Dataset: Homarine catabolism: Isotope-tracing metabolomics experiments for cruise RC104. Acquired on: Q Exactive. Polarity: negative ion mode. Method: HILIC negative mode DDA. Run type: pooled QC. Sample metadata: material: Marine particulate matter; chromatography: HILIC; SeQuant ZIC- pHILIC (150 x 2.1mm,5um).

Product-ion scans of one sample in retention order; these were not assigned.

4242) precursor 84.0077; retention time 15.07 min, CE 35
52.9045 / 45; 57.0333 / 100; 75.8896 / 44

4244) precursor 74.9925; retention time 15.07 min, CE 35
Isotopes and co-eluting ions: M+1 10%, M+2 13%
59.9661 / 1; 74.9925 / 100

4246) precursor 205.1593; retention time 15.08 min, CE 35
136.9390 / 1; 205.1592 / 100

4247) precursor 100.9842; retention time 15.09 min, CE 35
56.9945 / 41; 57.0333 / 25; 58.0286 / 100;
72.9422 / 20; 74.9926 / 82

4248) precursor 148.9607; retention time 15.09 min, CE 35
65.9973 / 3; 74.9925 / 66; 87.0073 / 5;
106.0397 / 6; 148.9608 / 100

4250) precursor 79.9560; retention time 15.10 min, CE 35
61.9693 / 1; 79.9560 / 100

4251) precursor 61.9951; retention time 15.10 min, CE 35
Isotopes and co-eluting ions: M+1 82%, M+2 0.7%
61.9871 / 100; 61.9951 / 28

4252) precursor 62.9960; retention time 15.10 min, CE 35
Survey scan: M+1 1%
62.9961 / 100

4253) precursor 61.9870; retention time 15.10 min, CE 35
61.9871 / 100; 61.9951 / 26

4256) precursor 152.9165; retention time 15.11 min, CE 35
152.9166 / 100; 152.9825 / 1

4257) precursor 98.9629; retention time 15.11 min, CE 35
81.9519 / 23; 98.9628 / 100

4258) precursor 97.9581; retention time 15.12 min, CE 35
79.9561 / 1; 80.9554 / 4; 81.9518 / 1;
97.9582 / 100

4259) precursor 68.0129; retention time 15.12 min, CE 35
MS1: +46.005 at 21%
50.0024 / 35; 65.9973 / 4; 68.0129 / 100

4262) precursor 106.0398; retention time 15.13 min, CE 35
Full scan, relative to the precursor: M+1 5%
64.0180 / 10; 65.0132 / 15; 70.8989 / 1;
73.9473 / 1; 79.0289 / 1; 106.0398 / 100

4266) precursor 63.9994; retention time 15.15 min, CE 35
62.9960 / 1; 63.9612 / 4; 63.9913 / 100;
63.9994 / 30

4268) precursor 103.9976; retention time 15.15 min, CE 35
60.0078 / 100; 69.0113 / 6; 76.9284 / 6

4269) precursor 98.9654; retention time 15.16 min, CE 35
81.9519 / 24; 81.9603 / 3; 98.9628 / 100

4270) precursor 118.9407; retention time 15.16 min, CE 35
95.9510 / 32; 118.9408 / 100

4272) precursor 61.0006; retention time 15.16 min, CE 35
60.9918 / 100

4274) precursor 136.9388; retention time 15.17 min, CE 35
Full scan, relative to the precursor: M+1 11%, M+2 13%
136.8618 / 1; 136.9389 / 100

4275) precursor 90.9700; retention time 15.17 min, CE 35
50.0024 / 3; 59.9661 / 1; 74.9895 / 9;
77.0656 / 1; 86.8655 / 1; 90.9700 / 100

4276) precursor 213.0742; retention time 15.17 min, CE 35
63.9612 / 9; 64.9690 / 20; 65.9684 / 2;
92.0492 / 3; 93.0526 / 3; 136.0426 / 3;
137.0463 / 2; 141.0004 / 4; 142.0040 / 5;
147.0997 / 7; 148.1121 / 1; 149.1154 / 11;
157.0150 / 2; 213.0778 / 100

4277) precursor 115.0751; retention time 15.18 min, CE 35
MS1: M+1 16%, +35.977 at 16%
50.0557 / 5; 69.9436 / 5; 70.9638 / 7;
71.0126 / 14; 71.0490 / 28; 73.0164 / 7;
73.0395 / 19; 74.9925 / 31; 88.0182 / 6;
89.0131 / 6; 115.0753 / 100

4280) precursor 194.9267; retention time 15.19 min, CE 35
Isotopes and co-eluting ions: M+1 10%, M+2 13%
96.9588 / 100; 136.9389 / 98; 194.9297 / 97

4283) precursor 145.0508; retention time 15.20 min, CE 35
72.9740 / 6; 76.9955 / 6; 77.0133 / 9;
100.9247 / 7; 101.0596 / 8; 118.0398 / 100;
140.9474 / 6; 145.0508 / 50

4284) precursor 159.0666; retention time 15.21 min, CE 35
65.0132 / 33; 74.9925 / 36; 76.9900 / 9;
78.9176 / 100; 93.0526 / 13; 106.0397 / 52;
118.0399 / 21; 118.9408 / 61; 119.0476 / 9;
132.0556 / 29; 132.9831 / 8; 135.9817 / 8;
136.9515 / 14; 159.0664 / 47

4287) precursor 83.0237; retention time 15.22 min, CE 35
65.0132 / 2; 68.0003 / 1; 83.0238 / 100

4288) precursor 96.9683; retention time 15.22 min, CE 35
79.9561 / 100

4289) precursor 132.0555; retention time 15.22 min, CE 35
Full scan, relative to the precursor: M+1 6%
50.0024 / 5; 64.0180 / 8; 65.0133 / 15;
67.0289 / 71; 74.9925 / 14; 81.0445 / 16;
91.0289 / 100; 93.0000 / 7; 105.0446 / 30;
132.0555 / 87

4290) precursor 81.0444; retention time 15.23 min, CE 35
64.0180 / 5; 65.0132 / 17; 81.0445 / 100

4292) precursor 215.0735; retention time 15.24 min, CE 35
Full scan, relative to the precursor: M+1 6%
65.9570 / 11; 66.9648 / 22; 92.0493 / 3;
93.0526 / 4; 136.9388 / 2; 138.0383 / 3;
142.9962 / 4; 143.9997 / 5; 144.0080 / 5;
147.0998 / 8; 148.9608 / 6; 149.1154 / 12;
159.0105 / 2; 215.0735 / 100

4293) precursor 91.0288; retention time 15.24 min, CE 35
50.0023 / 21; 59.9660 / 3; 70.0585 / 3;
74.9895 / 37; 79.9673 / 3; 80.0180 / 3;
91.0289 / 100

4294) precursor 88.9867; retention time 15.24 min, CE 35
56.9409 / 12; 58.0319 / 12; 60.9918 / 100;
62.0024 / 19; 69.9799 / 13; 74.9925 / 26;
88.9867 / 61

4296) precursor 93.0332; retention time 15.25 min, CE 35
65.0133 / 10; 65.0383 / 2; 65.9972 / 4;
66.0164 / 1; 73.0103 / 6; 74.9895 / 1;
90.9700 / 3; 93.0333 / 100

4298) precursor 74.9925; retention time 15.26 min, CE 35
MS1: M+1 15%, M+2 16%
74.9925 / 100

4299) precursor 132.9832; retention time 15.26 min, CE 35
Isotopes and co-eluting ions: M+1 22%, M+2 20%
65.0132 / 1; 67.0289 / 1; 74.9925 / 9;
91.0288 / 2; 92.0323 / 1; 93.0000 / 5;
106.0396 / 2; 115.0022 / 1; 132.9832 / 100

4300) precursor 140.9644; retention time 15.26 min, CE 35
63.9612 / 9; 74.9925 / 100

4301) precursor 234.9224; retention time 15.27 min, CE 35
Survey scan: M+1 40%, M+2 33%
74.9925 / 3; 103.9827 / 3; 136.9388 / 36;
152.9171 / 3; 177.0910 / 24; 194.9298 / 62;
208.9480 / 3; 216.1034 / 4; 217.0871 / 3;
217.1105 / 4; 218.0948 / 8; 220.1467 / 9;
226.9026 / 4; 234.9229 / 100

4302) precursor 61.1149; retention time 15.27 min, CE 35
60.9918 / 100

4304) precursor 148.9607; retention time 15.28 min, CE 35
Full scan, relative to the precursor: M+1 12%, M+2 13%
74.9925 / 57; 106.0397 / 4; 148.9607 / 100

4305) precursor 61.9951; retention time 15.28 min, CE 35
60.9919 / 1; 61.9871 / 100; 61.9951 / 28

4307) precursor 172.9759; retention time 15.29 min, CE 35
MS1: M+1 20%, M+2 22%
65.0132 / 8; 67.0289 / 6; 74.9925 / 54;
85.0281 / 8; 90.9701 / 18; 91.0288 / 10;
119.0239 / 8; 132.0557 / 17; 132.9832 / 100;
146.0350 / 10; 146.0714 / 4; 154.9464 / 14;
154.9585 / 12; 172.9759 / 89

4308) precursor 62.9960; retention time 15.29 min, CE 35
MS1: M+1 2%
62.9961 / 100

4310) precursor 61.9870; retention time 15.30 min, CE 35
60.9919 / 1; 61.9871 / 100; 61.9951 / 29

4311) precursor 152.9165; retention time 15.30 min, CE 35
74.9925 / 1; 78.9578 / 2; 134.9594 / 1;
152.9166 / 100

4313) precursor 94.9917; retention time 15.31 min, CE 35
76.9687 / 100

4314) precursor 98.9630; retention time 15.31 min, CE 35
81.9518 / 23; 98.9628 / 100

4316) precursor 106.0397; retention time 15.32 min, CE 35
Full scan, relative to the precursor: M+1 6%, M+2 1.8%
59.9952 / 1; 64.0180 / 11; 65.0132 / 15;
79.0290 / 1; 106.0398 / 100

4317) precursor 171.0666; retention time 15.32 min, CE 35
65.0132 / 33; 78.9577 / 44; 81.0445 / 6;
89.0132 / 24; 105.0445 / 29; 106.0398 / 6;
117.0446 / 5; 127.0754 / 12; 129.0450 / 8;
130.0400 / 12; 144.0556 / 35; 148.9608 / 6;
152.9167 / 4; 171.0667 / 100

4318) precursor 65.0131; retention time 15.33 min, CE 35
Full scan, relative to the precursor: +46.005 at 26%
64.0054 / 2; 64.9690 / 1; 65.0132 / 100

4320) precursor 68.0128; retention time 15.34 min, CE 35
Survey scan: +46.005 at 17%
50.0024 / 31; 65.9973 / 3; 68.0129 / 100

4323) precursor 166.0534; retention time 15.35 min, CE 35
79.9560 / 43; 80.9639 / 5; 82.0398 / 2;
97.0395 / 3; 124.0502 / 3; 166.0534 / 100

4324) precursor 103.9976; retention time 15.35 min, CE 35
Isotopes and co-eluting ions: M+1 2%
51.1957 / 6; 52.4265 / 6; 58.1922 / 6;
60.0078 / 100; 62.9618 / 6; 72.7063 / 6;
77.1513 / 7; 79.5142 / 6; 80.1192 / 6;
89.8521 / 6; 95.4792 / 6

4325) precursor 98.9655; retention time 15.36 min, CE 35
81.9518 / 19; 98.9628 / 100

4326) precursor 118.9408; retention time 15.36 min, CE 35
65.9973 / 1; 91.0289 / 2; 92.0127 / 1;
92.0239 / 1; 95.9510 / 29; 118.9408 / 100

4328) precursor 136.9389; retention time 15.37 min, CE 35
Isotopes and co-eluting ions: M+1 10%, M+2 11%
78.9579 / 1; 136.9390 / 100

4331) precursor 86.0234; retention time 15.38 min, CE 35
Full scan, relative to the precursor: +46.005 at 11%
60.4872 / 10; 69.7119 / 11; 69.8518 / 12;
76.1149 / 13; 86.0234 / 100

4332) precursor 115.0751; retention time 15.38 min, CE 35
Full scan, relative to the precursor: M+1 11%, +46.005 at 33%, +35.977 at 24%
59.0067 / 4; 71.0125 / 9; 71.0489 / 10;
72.8861 / 4; 73.0394 / 18; 74.9925 / 38;
89.0132 / 8; 95.0793 / 5; 115.0752 / 100

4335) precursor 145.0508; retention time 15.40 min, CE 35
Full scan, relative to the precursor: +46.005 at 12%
58.9535 / 4; 65.0134 / 6; 77.0132 / 11;
100.9248 / 12; 104.0242 / 6; 118.0398 / 100;
145.0510 / 56

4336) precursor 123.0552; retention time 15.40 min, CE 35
58.0285 / 18; 64.0180 / 10; 65.0132 / 9;
81.0445 / 89; 82.0286 / 26; 82.0396 / 5;
95.0126 / 9; 96.0443 / 7; 109.9980 / 5;
123.0551 / 100
